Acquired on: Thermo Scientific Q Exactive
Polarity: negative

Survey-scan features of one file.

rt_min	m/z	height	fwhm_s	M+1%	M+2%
7.89	189.040	2.3e6	15	8	-
8.21	218.103	1.6e7	11	10	-
8.23	281.099	3.8e6	11	10	2
8.60	116.035	1.4e6	13	6	-
8.61	349.080	1.5e6	10	14	-
8.65	204.086	1.2e6	21	-	-
8.66	156.991	1.0e6	176	-	-
8.67	203.082	9.2e6	22	-	-
8.67	142.020	9.9e5	178	-	-
8.72	141.017	2.2e7	178	-	-
8.73	164.072	5.4e7	32	10	-
8.74	147.045	1.4e6	31	11	-
8.78	217.003	9.6e5	44	-	-
8.86	121.029	2.5e6	566	-	-
8.88	128.035	2.3e7	9	6	-
8.88	360.071	3.7e6	9	12	-
8.91	187.072	2.8e6	8	-	-
8.91	231.098	1.1e6	7	-	-
8.92	337.044	1.4e7	8	11	2
8.92	237.091	6.2e6	8	8	1
8.95	134.895	2.1e6	10	-	-
9.00	130.040	9.9e5	5	-	-
9.04	119.017	1.4e6	97	-	-
9.06	106.041	1.6e6	1	5	-
9.06	130.135	1.3e6	4	6	-
9.09	130.040	1.4e6	6	-	-
9.11	130.134	1.3e6	2	8	-
9.12	130.135	1.5e6	4	7	-
9.15	112.986	1.5e6	377	-	-
9.20	212.090	2.0e6	52	-	-
9.21	130.087	2.0e8	52	7	-
9.21	119.017	1.5e6	31	-	-
9.25	130.135	1.7e6	9	7	-
9.30	130.040	1.4e6	7	-	-
9.37	130.135	1.3e6	5	-	-
9.37	130.041	1.1e6	3	-	-
9.47	130.135	1.1e6	8	-	-
9.61	130.039	1.2e6	2	-	-
9.63	130.135	1.3e6	5	-	-
9.67	119.017	1.1e6	12	-	-
9.68	130.039	1.2e6	6	-	-
9.74	130.135	1.2e6	4	6	-
9.79	146.966	6.0e6	137	-	-
9.80	105.989	5.1e6	267	-	-
9.97	128.035	5.8e6	17	-	-
10.06	148.044	8.4e6	32	6	1
10.25	176.093	1.1e7	29	8	-
10.28	203.023	1.1e6	45	-	-
10.34	201.025	7.4e6	48	-	-
10.34	217.003	1.2e6	40	-	-
10.44	128.035	3.5e6	6	6	-
10.45	360.071	2.4e6	6	11	-
10.46	337.044	9.4e6	6	11	-
10.48	237.091	6.9e6	6	8	5
10.49	99.006	1.2e6	16	3	-
10.50	187.072	3.5e6	6	8	2
10.51	305.045	9.3e6	7	10	4
10.52	216.099	1.7e6	5	10	-
10.62	119.017	1.1e6	18	-	-
10.63	123.962	1.1e6	2	-	-
10.65	165.019	3.6e6	6	9	1
10.67	304.061	1.1e6	7	-	-
10.67	119.017	1.1e6	4	-	-
10.67	135.030	9.8e5	19	-	-
10.68	159.030	2.1e6	7	7	-
10.69	180.066	1.8e7	26	-	-
10.69	265.083	3.3e6	6	14	-
10.69	106.041	1.4e6	2	-	-
10.72	249.022	2.4e7	6	4	1
10.72	125.010	8.2e6	8	-	-
10.72	499.051	3.0e6	4	11	16
10.72	181.070	1.8e6	26	7	-
10.72	206.010	1.5e6	8	-	-
10.72	124.007	3.6e8	8	0	5
10.72	79.957	4.2e6	6	-	-
10.72	271.004	3.2e6	8	4	9
10.72	125.007	2.8e6	8	-	-
10.72	374.036	1.1e6	5	-	-
10.73	251.017	2.2e6	6	4	2
10.74	125.004	1.3e6	8	-	-
10.77	123.964	1.8e6	1	-	-
10.77	362.102	1.4e6	7	-	-
10.77	224.023	2.0e6	9	-	-
10.82	119.976	4.1e6	23	2	-
10.91	140.035	1.8e6	14	7	-
10.91	96.045	1.4e6	14	7	-
10.91	184.025	1.9e6	15	9	-
10.96	119.017	1.4e6	18	-	-
10.97	116.111	9.8e5	4	6	-
11.00	146.966	4.0e6	32	-	-
11.00	116.072	1.1e8	24	6	-
11.05	116.112	1.0e6	6	6	-
11.06	145.014	2.0e7	17	-	-
11.06	119.017	1.4e6	5	-	-
11.08	146.017	1.2e6	16	3	-
11.12	245.043	9.9e6	10	7	-
11.19	138.020	2.1e6	16	7	-
11.20	182.009	3.4e6	13	-	-
11.20	94.030	1.8e6	13	-	-
11.34	115.004	1.2e7	16	4	-
11.34	376.066	9.5e5	11	-	-
11.40	180.087	1.1e6	60	-	-
11.41	119.017	1.1e6	7	-	-
11.44	106.041	1.5e6	1	-	-
11.52	119.017	9.5e5	3	-	-
11.62	119.017	1.0e6	5	-	-
11.64	243.055	1.5e6	41	-	-
11.65	119.017	9.4e5	1	-	-
11.66	179.056	9.2e7	28	7	-
11.66	239.077	6.1e7	27	-	-
11.66	89.024	1.6e7	31	-	-
11.66	359.119	1.5e7	23	-	-
11.66	161.045	8.7e6	30	-	-
11.66	195.051	7.7e6	24	7	2
11.66	241.081	9.9e5	26	-	-
11.69	71.013	7.9e6	30	-	-
11.69	113.024	1.0e7	29	6	-
11.69	101.024	6.1e6	31	-	-
11.70	87.009	1.9e6	35	-	-
11.70	119.035	1.5e7	51	-	-
11.70	143.035	5.0e6	29	7	-
11.71	240.080	5.5e6	26	-	-
11.71	360.122	2.0e6	22	-	-
11.71	181.060	1.2e6	27	-	-
11.73	85.029	1.2e6	34	-	-
11.74	242.051	2.1e7	43	-	-
11.74	149.045	1.6e6	28	7	-
11.74	106.041	1.5e6	1	-	-
11.75	119.017	9.7e5	2	-	-
11.76	106.041	1.2e6	2	-	-
11.77	131.035	2.5e6	29	-	-
11.79	367.105	1.1e6	42	-	-
11.82	215.033	2.9e7	25	7	33
11.84	167.997	1.0e6	17	-	-
11.90	117.019	7.6e6	9	5	-
11.90	251.070	3.1e6	7	10	4
11.91	73.029	1.3e6	124	-	-
11.93	85.999	2.8e6	123	-	-
11.95	125.018	9.7e5	11	6	-
12.00	188.056	1.2e7	8	8	-
12.10	102.056	1.2e6	25	-	-
12.22	116.929	1.2e6	62	-	-
12.24	147.030	1.8e6	14	-	-
12.30	146.966	4.3e6	56	-	-
12.46	99.006	1.1e6	82	-	-
12.48	182.009	5.7e6	9	8	-
12.48	138.020	3.3e6	10	7	-
12.48	94.030	3.1e6	10	6	-
12.48	103.004	1.1e6	20	-	-
12.66	134.895	4.1e6	43	-	-
12.66	136.892	1.4e6	38	-	-
12.66	96.970	1.2e6	46	-	-
12.70	152.002	2.5e6	17	4	1
12.80	320.092	2.7e6	9	-	-
12.84	75.008	1.8e6	64	3	-
12.87	108.013	1.4e6	18	-	-
12.91	193.035	2.0e6	13	-	-
12.92	164.039	1.5e6	12	-	-
12.94	133.014	8.6e7	28	5	-
12.94	115.004	5.6e6	28	-	-
12.95	88.040	1.7e6	29	-	-
12.97	119.054	1.2e6	21	-	-
12.98	114.936	1.9e6	4	3	47
12.98	135.018	9.8e5	26	-	-
12.98	118.051	2.7e7	21	-	-
12.99	123.902	5.3e6	18	1	57
13.06	288.120	1.7e7	9	11	1
13.06	403.555	1.2e6	10	7	-
13.06	145.990	1.1e6	6	6	-
13.09	146.046	1.3e8	11	5	1
13.09	102.056	1.3e7	10	5	-
13.09	128.035	1.1e7	10	5	1
13.09	304.061	1.7e6	22	11	-
13.09	168.028	1.7e6	13	5	-
13.11	306.076	6.5e7	12	11	4
13.11	328.058	1.4e6	16	12	5
13.11	145.988	9.7e5	11	7	-
13.14	173.056	1.5e6	8	6	-
13.14	219.562	1.3e6	9	16	-
13.23	160.061	4.4e6	9	7	-
13.26	145.062	1.6e8	11	6	1
13.26	127.051	7.4e6	11	5	-
13.26	606.074	7.4e6	9	20	4
13.26	302.533	2.7e6	9	5	-
13.26	98.025	2.1e6	24	4	-
13.26	227.065	1.5e6	14	8	-
13.26	404.044	1.3e6	9	11	8
13.29	96.960	8.9e7	9	0	4
13.29	194.927	2.7e6	6	-	-
13.29	166.014	1.9e6	17	8	-
13.29	146.059	1.2e6	11	5	-
13.29	243.029	1.2e6	9	-	-
13.29	291.131	9.8e5	11	11	-
13.31	74.024	1.5e7	15	3	-
13.31	321.087	4.7e6	12	10	5
13.34	173.009	6.3e6	10	7	1
13.34	304.115	3.6e6	10	12	-
13.34	129.019	1.5e6	10	6	-
13.34	613.140	1.1e6	8	26	-
13.37	134.895	1.7e6	26	-	-
13.40	104.035	1.8e7	14	3	-
13.40	565.047	8.7e6	10	17	4
13.43	346.056	3.2e6	12	10	-
13.43	354.061	2.7e6	8	10	4
13.46	132.030	5.8e6	17	4	-
13.46	110.985	2.2e6	13	-	-
13.46	78.959	1.2e6	8	-	-
13.48	171.006	1.3e7	10	3	-
13.51	214.048	1.8e7	10	6	1
13.51	323.028	3.1e6	12	9	2
13.51	300.049	1.8e6	12	9	-
13.54	316.116	9.3e6	10	10	2
13.54	242.080	2.3e6	10	8	-
13.54	338.066	1.7e6	10	10	4
13.54	318.096	1.1e6	10	8	-
13.57	662.102	7.8e6	10	23	5
13.57	174.088	1.9e6	12	6	-
13.57	131.083	1.5e6	12	5	-
13.57	540.053	1.0e6	10	16	-
13.60	579.027	2.0e6	8	16	-
13.60	333.059	1.5e6	8	12	-
13.62	337.082	2.9e6	10	9	4
13.68	275.125	2.9e6	10	11	-
13.68	116.929	2.4e6	14	-	-
13.71	667.064	1.6e7	9	27	49
13.71	611.145	1.1e7	9	24	10
13.71	333.028	9.1e6	9	24	-
13.71	273.002	5.6e6	10	7	2
13.71	305.069	4.5e6	10	21	-
13.71	334.026	4.4e6	9	24	-
13.71	671.057	1.3e6	9	27	23
13.74	259.022	8.3e6	10	7	2
13.74	426.022	7.0e6	17	11	3
13.74	293.486	5.9e6	9	23	-
13.74	587.979	4.6e6	9	25	16
13.74	201.025	4.0e6	69	10	14
13.74	742.068	1.7e6	9	26	-
13.74	402.995	1.1e6	14	12	-
13.76	191.020	3.1e7	9	7	1
13.76	505.988	1.8e7	10	12	3
13.76	263.475	4.5e6	10	20	-
13.76	111.009	1.8e6	10	6	-
13.76	184.985	1.7e6	18	3	-
13.76	252.490	1.4e6	8	5	-
13.80	312.464	3.9e6	8	24	-
13.80	603.965	2.1e6	12	13	5
13.80	356.999	1.5e6	7	-	-
13.80	625.934	1.1e6	10	30	16
13.82	482.961	2.0e6	14	12	4
13.82	361.452	9.6e5	8	24	-
13.85	239.077	4.7e6	12	9	-
13.85	179.056	4.5e6	12	7	-
13.88	97.000	4.5e6	10	-	-
13.88	277.033	1.7e6	10	9	-
13.90	96.970	4.3e8	17	0	1
13.90	194.946	1.1e8	13	0	2
13.90	78.959	7.5e7	17	0	1
13.90	176.936	4.5e7	13	0	2
13.90	292.923	3.9e7	10	1	2
13.90	390.900	1.2e7	10	1	4
13.90	156.991	4.5e6	17	3	1
13.90	488.877	3.9e6	10	-	-
13.90	196.895	3.0e6	34	-	-
13.90	158.925	2.9e6	13	-	-
13.90	412.882	1.6e6	13	-	-
13.90	586.854	1.5e6	10	-	-
13.90	132.946	1.3e6	14	-	-
13.93	96.939	4.3e6	15	-	-
13.93	216.928	3.9e6	18	-	-
13.93	178.972	3.2e6	38	-	-
13.93	174.947	2.3e6	61	-	-
13.93	314.905	2.3e6	15	-	-
13.93	159.965	1.1e6	83	-	-
14.10	211.001	1.1e6	12	5	-
14.14	140.012	1.2e6	14	-	-
14.17	423.030	1.1e6	12	13	-
14.19	96.961	1.0e6	17	-	-
14.42	168.043	5.3e6	24	5	1
14.42	280.035	2.9e6	22	5	2
14.45	242.080	1.4e7	24	8	1
15.29	94.981	6.3e6	157	-	-
15.29	119.017	1.9e6	156	-	-
15.88	196.895	1.7e6	38	-	-
16.23	134.047	1.5e7	12	5	-
16.23	75.008	2.4e6	25	-	-
16.27	115.040	1.3e6	217	-	-
16.48	232.902	1.0e6	10	-	-
16.51	137.996	1.2e6	10	-	-
16.52	292.923	1.0e6	8	7	-
16.53	114.980	2.2e6	11	-	-
16.54	158.970	3.8e6	11	4	8
16.54	156.991	1.2e8	14	4	7
16.54	254.968	2.9e6	9	7	-
16.54	220.887	1.0e6	6	-	-
16.55	141.072	1.4e6	3	-	-
16.56	236.918	1.3e6	6	-	-
16.56	158.995	1.0e6	14	-	-
16.57	140.962	1.3e6	2	-	-
16.58	278.929	2.8e6	6	6	15
16.58	294.960	1.8e6	8	9	16
16.58	276.949	1.6e6	9	5	-
16.58	196.983	3.4e6	8	4	-
16.59	220.944	2.3e6	7	-	-
16.60	141.070	2.6e6	2	4	-
16.61	116.973	9.4e5	4	-	-
16.61	262.955	5.7e6	9	6	2
16.61	336.971	2.0e6	11	11	-
16.61	298.931	1.7e6	9	-	-
16.61	360.932	1.5e6	7	8	16
16.61	376.963	1.5e6	8	10	-
16.62	176.983	1.6e6	12	-	-
16.62	75.008	1.2e6	2	-	-
16.63	119.017	1.9e6	3	-	-
16.63	106.041	1.7e6	3	7	-
16.64	146.966	2.2e6	4	-	-
16.64	344.958	3.9e6	11	-	-
16.64	75.008	1.4e6	1	-	-
16.64	442.935	9.7e5	7	13	15
16.65	204.970	2.8e6	11	-	-
16.65	302.947	1.5e6	8	7	-
16.66	140.963	5.0e6	2	-	-
16.66	380.935	1.2e6	13	-	-
16.66	116.973	1.1e6	3	-	-
16.66	141.069	3.5e6	3	-	-
16.67	178.972	8.8e6	25	-	-
16.67	278.986	6.5e6	16	8	-
16.67	418.974	1.2e6	17	12	-
16.67	384.950	1.2e6	9	-	-
16.67	238.994	1.2e7	36	7	-
16.68	141.071	6.7e6	7	-	-
16.69	140.963	6.5e6	2	-	-
16.69	360.989	6.0e6	30	10	7
16.69	426.961	2.7e6	18	-	-
16.69	286.973	2.4e6	16	-	-
16.69	127.997	1.9e6	6	-	-
16.69	75.008	1.5e6	3	-	-
16.69	116.973	1.4e6	3	-	-
16.70	246.981	1.1e7	25	-	-
16.70	260.975	4.4e6	65	-	-
16.70	352.945	1.1e6	11	-	-
16.71	143.991	3.8e6	15	-	-
16.72	141.068	1.0e6	2	-	-
16.72	508.964	2.2e6	32	-	-
16.72	78.959	2.0e6	2	-	-
16.73	179.038	8.0e6	12	-	-
16.73	119.017	7.4e6	11	4	-
16.73	368.976	2.5e6	22	-	-
16.74	328.984	9.1e6	39	9	3
16.74	282.957	4.1e6	57	-	-
16.77	141.071	8.8e6	6	-	-
16.77	141.069	5.1e6	2	-	-
16.77	89.024	1.7e6	11	-	-
16.79	140.963	8.5e6	5	-	-
16.80	450.980	1.7e6	30	-	-
16.81	75.008	1.3e6	19	-	-
16.82	224.999	1.3e6	58	-	-
16.83	364.960	3.0e6	53	-	-
16.84	342.979	1.1e6	54	-	-
16.85	116.972	1.4e6	44	-	-
16.86	532.982	1.6e6	49	-	-
16.88	140.963	9.2e6	3	-	-
16.90	127.997	2.8e6	48	-	-
16.91	106.041	1.4e6	2	-	-
16.92	141.070	1.0e7	9	-	-
16.92	119.017	3.9e6	3	-	-
16.92	140.964	8.2e6	1	-	-
16.93	127.001	5.8e6	52	-	-
16.93	131.083	1.4e6	18	-	-
16.95	141.068	9.6e5	2	-	-
16.96	680.958	1.5e6	37	10	-
16.96	140.966	1.0e6	3	-	-
16.97	410.987	1.1e7	50	-	-
16.97	568.985	1.1e6	36	-	-
16.97	658.975	1.2e6	45	-	-
16.98	222.911	1.4e6	16	-	-
16.98	78.959	1.2e6	7	-	-
16.98	304.848	1.1e6	6	-	-
16.98	306.019	1.1e6	5	-	-
16.99	213.085	1.3e6	24	-	-
17.02	140.964	8.3e6	2	-	-
17.04	140.963	1.1e7	14	-	-
17.04	89.024	1.5e6	33	-	-
17.05	141.071	1.0e7	8	-	-
17.06	119.017	3.8e6	2	-	-
17.07	263.012	3.3e7	52	-	-
17.07	96.970	5.5e6	2	-	-
17.08	614.985	1.3e6	45	-	-
17.08	512.986	9.8e5	16	-	-
17.09	411.991	1.3e6	44	-	-
17.09	762.960	1.3e6	42	-	-
17.09	106.041	1.0e6	3	-	-
17.15	96.970	5.4e6	9	-	-
17.15	264.016	2.4e6	52	-	-
17.18	140.965	2.3e6	3	-	-
17.19	534.493	9.9e5	17	-	-
17.19	926.965	1.1e6	21	33	-
17.21	140.963	1.1e7	10	-	-
17.21	222.913	1.8e6	30	-	-
17.21	304.852	1.5e6	27	-	-
17.22	528.966	1.3e6	41	-	-
